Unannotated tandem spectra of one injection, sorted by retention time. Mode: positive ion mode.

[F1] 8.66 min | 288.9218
90.977 100
105.070 2
220.934 38
220.955 2
224.896 3
240.969 2
242.907 5
243.138 3
256.963 48
270.979 35
271.170 2

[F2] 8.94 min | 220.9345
81.071 2
90.977 100
93.070 2
105.070 5
107.086 2
119.086 4
121.101 3
133.101 4
137.060 3
137.096 3
145.101 3
147.080 3
147.118 3
151.074 2
157.101 3
161.060 3
161.096 13
161.108 3
161.132 2
165.055 3
165.091 3
175.075 4
175.111 12
176.107 3
179.105 4
203.070 5
203.107 6
204.102 2

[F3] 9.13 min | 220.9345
90.977 100
91.055 3
105.070 4
107.085 3
116.002 3
119.086 4
121.065 2
129.070 2
133.065 3
133.101 7
134.012 3
137.060 4
140.889 2
147.081 5
147.117 6
161.060 4
161.096 12
161.108 3
161.133 3
165.055 3
175.112 12
175.148 2
176.106 4
177.103 3
179.105 4
179.119 3
203.070 3
203.106 6

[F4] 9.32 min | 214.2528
102.001 100
214.253 26

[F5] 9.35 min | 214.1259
102.001 100
214.126 48

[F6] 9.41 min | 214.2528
102.001 100
214.253 20

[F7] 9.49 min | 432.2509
83.050 8
101.060 3
175.015 32
227.047 3
231.078 6
275.068 11
331.130 100
387.193 53

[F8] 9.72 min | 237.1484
81.070 11
93.070 13
95.086 14
107.086 19
109.065 11
109.102 18
119.086 17
121.101 21
123.081 14
133.101 13
135.081 43
135.117 12
137.096 37
145.102 14
149.133 19
159.117 10
161.132 9
163.040 16
172.978 12
173.133 14
175.148 23
177.091 12
177.128 13
191.107 13
191.143 92
193.159 45
219.137 25
237.146 100

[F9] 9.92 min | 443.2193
75.950 5
83.050 88
129.071 6
131.087 6
175.016 34
227.047 46
257.058 18
283.110 22
284.792 7
313.086 14
313.120 49
315.134 8
357.147 10
369.146 56
387.156 100
443.221 17

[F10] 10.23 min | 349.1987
81.070 8
91.055 4
93.070 5
95.086 6
97.065 4
109.102 7
119.086 6
121.102 6
129.055 5
133.102 5
139.112 4
147.117 6
149.096 4
151.076 4
157.102 4
161.096 4
184.942 5
219.101 6
234.123 8
243.138 5
271.133 5
285.149 7
308.191 4
313.145 4
331.117 5
331.154 9
331.190 6
349.198 100

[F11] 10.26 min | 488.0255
123.044 3
183.102 3
223.113 2
261.027 55
263.025 57
266.167 3
276.905 3
292.146 2
303.074 100
305.072 99
389.074 8
391.073 10
446.942 2
470.999 51
488.023 2

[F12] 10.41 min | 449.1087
79.055 3
83.050 14
95.086 4
105.034 3
109.101 3
112.110 2
112.126 2
162.975 18
175.016 45
226.973 3
227.047 6
227.201 9
228.205 4
231.079 3
232.196 3
237.127 4
283.131 3
336.983 42
392.994 5
393.046 100
408.163 5
416.674 3
449.114 8

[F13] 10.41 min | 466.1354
81.070 2
83.050 8
89.060 3
105.034 3
109.102 3
161.059 2
162.976 9
163.111 2
175.015 19
222.821 3
227.047 4
231.078 3
253.003 3
336.983 30
357.151 3
372.981 3
376.318 7
393.046 100
425.073 9
449.109 30

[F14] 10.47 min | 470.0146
81.070 2
95.086 3
107.086 4
128.062 5
135.080 10
136.088 11
137.096 12
163.075 25
181.086 55
206.981 2
208.996 2
210.994 2
227.200 2
234.975 100
236.973 96
243.001 10
244.999 13
320.258 2
371.163 5
390.299 2
452.988 45

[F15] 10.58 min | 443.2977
83.050 2
95.086 1
133.065 1
175.016 7
217.105 50
231.080 2
243.121 1
275.068 2
324.326 1
331.130 17
387.193 8
443.292 100

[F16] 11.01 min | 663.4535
251.048 2
327.078 30
383.140 42
439.203 61
495.266 100
551.328 52
607.391 29
663.454 7

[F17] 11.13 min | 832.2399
91.058 51
114.074 8
149.045 20
167.055 28
190.071 2
221.084 23
225.043 24
227.022 6
239.095 50
268.978 9
281.051 12
283.031 6
285.010 38
295.103 3
299.062 88
303.020 7
341.017 3
344.976 14
355.070 100
359.028 27
373.080 14
400.987 2
415.037 11
418.995 8
429.088 8

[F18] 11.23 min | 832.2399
91.058 58
93.037 2
114.074 10
149.045 24
167.055 36
190.071 2
221.084 23
225.043 27
227.022 6
239.095 52
266.998 3
268.979 10
281.051 13
283.030 7
285.010 40
295.102 3
299.062 91
303.021 8
324.987 2
342.996 3
344.977 14
355.070 100
359.029 30
373.080 14
415.037 12
418.995 10
429.089 8
503.106 3

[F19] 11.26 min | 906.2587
89.060 4
91.058 67
114.074 9
149.045 29
167.055 43
190.071 3
221.085 34
225.043 54
227.022 9
239.095 76
268.978 11
281.050 13
283.030 6
285.010 40
295.105 5
299.062 76
303.021 5
324.987 8
341.016 12
342.998 9
344.976 12
355.070 78
359.028 100
373.082 14
415.039 8
418.994 11
429.088 59
447.099 4

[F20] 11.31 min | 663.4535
327.078 29
383.141 43
439.203 61
495.266 100
551.328 56
607.391 31
663.453 7

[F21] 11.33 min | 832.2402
91.058 58
93.037 2
114.074 10
149.045 24
167.055 33
190.072 2
221.084 22
225.043 25
227.022 6
239.095 53
266.999 2
268.978 11
281.051 11
283.030 6
285.010 40
295.102 2
299.062 90
303.021 7
322.076 2
341.019 3
342.997 3
344.976 14
355.070 100
359.028 30
373.080 11
415.036 10
418.996 8
429.088 7

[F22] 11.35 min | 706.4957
236.147 3
327.078 16
383.140 31
439.203 57
495.266 100
551.328 51
607.391 50
663.454 27

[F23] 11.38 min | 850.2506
91.058 61
114.073 13
149.045 13
167.055 20
219.174 5
223.064 22
225.043 23
227.022 4
239.095 9
266.999 5
268.979 16
281.051 10
283.030 9
285.010 61
297.083 4
299.062 73
303.019 10
324.988 3
341.017 6
342.997 6
344.978 4
355.070 100
359.028 64
371.102 18
373.077 10
415.037 3
429.089 20
445.120 4

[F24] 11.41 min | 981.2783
91.058 62
114.074 12
149.045 26
167.056 39
168.056 6
221.084 21
222.086 7
225.043 43
226.044 8
227.023 7
239.095 48
240.096 14
268.979 7
281.051 16
285.009 14
299.062 100
299.095 7
300.062 40
314.831 5
344.976 10
355.070 31
356.070 21
359.028 48
360.028 22
415.033 8
416.037 7
429.089 18
430.087 10

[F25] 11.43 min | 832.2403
75.027 2
91.058 57
114.074 8
149.045 24
167.055 35
221.084 22
225.043 25
227.022 6
239.095 58
266.998 2
268.978 11
281.050 14
283.030 8
285.010 39
299.062 95
303.019 8
322.078 3
342.998 4
344.976 17
355.070 100
359.028 28
373.080 14
415.037 12
418.995 9
429.089 9
503.105 2

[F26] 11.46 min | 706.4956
100.113 3
144.102 3
159.081 2
236.149 6
327.078 16
383.141 36
439.203 59
468.332 2
474.385 3
495.266 100
551.329 53
607.392 63
663.453 38

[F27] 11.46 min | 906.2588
91.058 83
114.074 14
149.045 32
167.055 41
221.085 37
225.043 59
227.023 10
239.095 71
268.979 12
281.051 14
283.031 7
285.009 43
295.103 6
299.061 92
303.020 9
324.985 5
341.017 13
342.997 9
344.976 12
355.070 85
355.112 5
359.028 100
373.081 9
415.038 9
418.993 14
429.088 58
447.098 4
508.281 3

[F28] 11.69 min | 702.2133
75.027 3
91.058 83
93.037 3
114.074 14
149.045 16
167.055 25
223.064 48
225.043 40
227.022 8
239.095 4
266.998 4
268.978 18
281.051 11
283.030 6
285.009 69
297.082 9
299.062 77
303.020 12
324.986 5
341.017 7
342.997 7
344.976 2
355.070 100
359.028 75
371.101 26
373.080 13
429.089 30
445.119 6

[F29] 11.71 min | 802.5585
91.055 3
100.113 5
104.107 3
144.102 3
184.073 3
203.143 4
219.174 100
220.178 43
802.561 26

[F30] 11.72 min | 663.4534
327.078 23
383.140 42
439.203 62
495.266 100
522.462 3
551.328 54
607.391 30
663.454 8

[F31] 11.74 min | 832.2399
91.058 59
95.086 3
100.112 3
114.074 8
149.045 22
167.055 33
184.074 6
190.071 3
221.085 25
225.043 29
227.022 5
239.095 58
266.998 3
268.979 9
281.050 11
283.031 8
285.009 43
295.106 3
299.061 100
303.021 8
342.997 2
344.977 14
355.070 100
359.028 32
373.081 15
415.037 10
418.996 10
429.088 7

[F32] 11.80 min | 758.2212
81.070 3
91.058 29
95.086 4
97.102 3
114.074 6
144.103 3
149.045 20
167.055 29
184.074 4
221.084 12
225.043 20
227.023 4
236.149 5
239.095 24
281.050 16
283.031 5
285.009 9
285.244 4
299.061 100
341.019 4
342.999 4
344.977 15
355.070 13
359.028 35
415.037 11
429.087 10
503.109 6
569.454 6

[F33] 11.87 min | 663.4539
81.070 2
91.055 2
95.086 3
251.046 3
327.078 32
383.141 49
439.203 67
495.266 100
522.457 4
551.329 55
607.391 34
663.446 8

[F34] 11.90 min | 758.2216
91.058 31
114.074 6
149.045 23
167.055 33
221.084 11
225.043 20
227.022 5
236.150 2
239.095 26
268.978 3
281.051 15
283.030 6
285.010 11
299.062 100
322.077 2
324.986 3
341.017 4
342.996 4
344.976 16
355.070 13
359.028 37
373.081 2
415.037 13
429.089 10
503.107 6
569.457 2

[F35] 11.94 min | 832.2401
91.058 56
93.037 3
114.074 10
149.045 21
167.055 36
221.084 24
225.043 26
227.022 6
239.095 54
268.979 10
281.051 11
283.030 6
285.010 39
295.103 3
299.061 93
303.021 7
322.077 2
341.019 2
342.998 3
344.976 17
355.070 100
359.028 29
373.080 12
400.985 2
415.035 13
418.995 9
429.089 8
503.107 2

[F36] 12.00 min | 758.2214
91.058 31
114.074 5
149.045 23
167.055 31
190.071 2
221.084 13
225.043 21
227.022 4
239.095 26
268.978 2
281.051 14
283.030 7
285.009 8
299.061 100
322.076 2
324.986 3
341.018 4
342.998 4
344.976 14
355.070 13
359.028 36
415.036 12
429.089 10
503.107 6

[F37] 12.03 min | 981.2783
91.058 58
149.045 28
167.056 49
168.056 8
221.084 27
222.084 7
225.043 34
226.043 10
227.023 9
239.095 55
240.097 13
268.978 6
281.052 13
282.050 7
283.030 8
285.010 22
299.061 100
300.062 42
341.019 7
344.977 14
355.069 29
356.068 18
359.028 45
360.030 28
415.037 10
416.036 6
429.090 14
430.089 14

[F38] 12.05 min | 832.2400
91.058 61
114.074 9
149.045 22
167.055 37
184.074 2
221.084 19
225.043 27
227.022 6
239.095 57
266.999 3
268.979 9
281.050 13
283.030 8
285.010 40
295.103 3
299.062 86
303.020 9
324.985 2
341.018 4
342.998 3
344.976 15
355.070 100
359.028 30
373.081 12
415.037 13
418.996 8
429.090 8

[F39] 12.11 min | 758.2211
91.058 30
114.074 6
149.045 23
167.055 29
221.084 11
225.043 19
227.022 4
239.095 24
268.979 3
281.051 15
283.030 6
285.009 9
295.103 2
299.062 100
322.077 2
324.986 3
341.017 4
342.997 4
344.976 15
355.070 14
359.028 36
415.036 14
429.089 10
503.107 6

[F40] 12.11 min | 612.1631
91.058 15
114.073 2
223.064 39
225.043 38
227.022 8
268.978 6
281.051 15
283.030 7
285.009 18
297.082 11
299.062 100
303.020 3
355.070 51
371.102 3
373.081 7

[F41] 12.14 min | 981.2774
91.058 53
114.074 8
149.045 30
167.055 47
221.084 23
222.086 7
225.043 37
226.043 12
227.022 8
239.095 61
240.096 13
268.978 9
281.052 10
282.054 7
285.010 24
286.010 7
299.062 100
300.062 41
344.977 12
345.977 9
355.070 34
356.069 16
359.029 54
360.029 26
415.037 10
416.038 10
429.090 16
430.089 12

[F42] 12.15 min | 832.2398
75.027 2
91.058 49
93.037 3
95.086 2
114.073 9
149.045 23
167.055 33
221.084 20
225.043 24
227.021 3
239.095 51
267.000 3
268.978 11
281.051 11
283.030 7
285.010 38
299.062 92
303.020 5
322.076 2
324.986 2
342.997 4
344.976 14
355.070 100
359.028 28
373.080 12
415.035 9
418.996 12
429.088 7

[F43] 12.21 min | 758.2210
91.058 32
114.074 5
149.045 23
167.055 31
221.084 12
225.043 20
227.022 5
239.095 24
268.978 3
281.051 15
283.030 7
285.010 10
299.062 100
324.986 3
341.018 4
342.998 4
344.976 14
355.070 13
359.028 37
415.037 12
429.089 10
503.107 5

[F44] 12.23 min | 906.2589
75.027 5
91.058 74
114.074 13
149.045 31
167.055 43
221.084 39
225.043 57
227.022 8
239.095 73
268.979 14
281.051 12
283.031 6
285.009 37
295.105 6
299.062 87
303.021 5
324.987 5
341.018 11
342.998 13
344.976 12
355.026 5
355.070 94
359.028 100
373.080 11
382.041 6
415.037 7
418.995 16
429.089 66

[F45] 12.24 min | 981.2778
91.058 60
114.074 11
149.045 22
167.055 42
168.056 8
221.084 24
225.043 33
226.044 12
227.022 8
239.095 44
240.096 12
281.052 10
283.029 7
285.008 20
286.010 7
299.062 100
300.062 41
344.976 14
345.976 6
355.069 29
356.070 21
359.028 47
360.029 25
415.039 9
416.037 8
429.089 18
430.088 16
503.106 7

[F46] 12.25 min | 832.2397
75.027 3
91.058 58
93.037 2
114.074 9
149.045 24
167.055 32
221.085 25
225.043 25
227.023 5
239.095 57
268.979 10
281.051 12
283.031 6
285.009 37
295.102 3
299.062 97
303.021 7
341.018 4
344.977 15
355.070 100
359.028 32
373.081 12
415.035 9
418.996 7
429.088 6
503.112 3

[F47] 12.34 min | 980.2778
91.058 56
95.086 4
114.074 6
149.045 28
167.055 44
190.071 4
221.085 22
225.043 37
227.022 6
239.095 53
268.979 7
281.050 15
283.031 4
285.010 23
295.102 4
299.062 100
303.020 3
324.987 4
341.018 5
342.997 7
344.975 14
355.070 36
359.028 61
373.079 5
415.036 10
418.997 5
429.089 20
503.109 3

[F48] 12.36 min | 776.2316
91.058 62
104.107 4
114.074 12
149.045 18
167.055 27
184.073 4
223.063 34
225.043 26
227.022 7
239.095 5
268.978 16
281.051 14
283.030 8
285.010 62
297.082 7
299.062 84
303.020 9
324.986 4
341.017 6
342.997 4
344.976 4
355.070 100
359.028 55
371.102 22
373.080 10
415.036 5
429.088 24
445.119 4

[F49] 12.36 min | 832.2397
75.027 2
91.058 47
93.037 3
114.074 8
149.045 16
167.055 36
221.084 22
225.043 29
227.022 4
239.095 54
266.999 3
268.978 12
281.051 12
283.030 5
285.009 39
295.102 3
299.062 90
303.020 8
322.079 2
324.988 2
344.976 13
355.070 100
359.028 25
373.082 16
415.037 11
418.997 8
429.089 7
503.106 2

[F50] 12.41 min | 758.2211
91.058 31
114.074 5
149.045 21
167.055 30
221.084 12
225.043 20
227.022 4
239.095 25
268.979 2
281.051 14
283.030 6
285.010 9
299.062 100
324.986 3
341.017 4
342.997 3
344.976 14
355.070 13
359.028 40
415.037 13
429.089 11
503.106 5

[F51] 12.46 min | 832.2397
91.058 52
114.074 8
149.045 21
167.055 34
190.072 3
221.084 21
225.043 25
227.022 4
239.095 56
267.000 3
268.978 10
281.050 12
283.031 5
285.010 40
299.062 85
303.020 9
324.988 3
342.997 3
344.976 12
355.070 100
359.028 27
373.080 13
415.037 11
418.997 9
429.089 7

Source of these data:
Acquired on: Q Exactive
Study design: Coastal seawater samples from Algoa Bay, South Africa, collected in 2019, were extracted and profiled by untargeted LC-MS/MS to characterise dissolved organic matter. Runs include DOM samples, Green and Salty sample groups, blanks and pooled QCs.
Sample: run type: blank
Dataset: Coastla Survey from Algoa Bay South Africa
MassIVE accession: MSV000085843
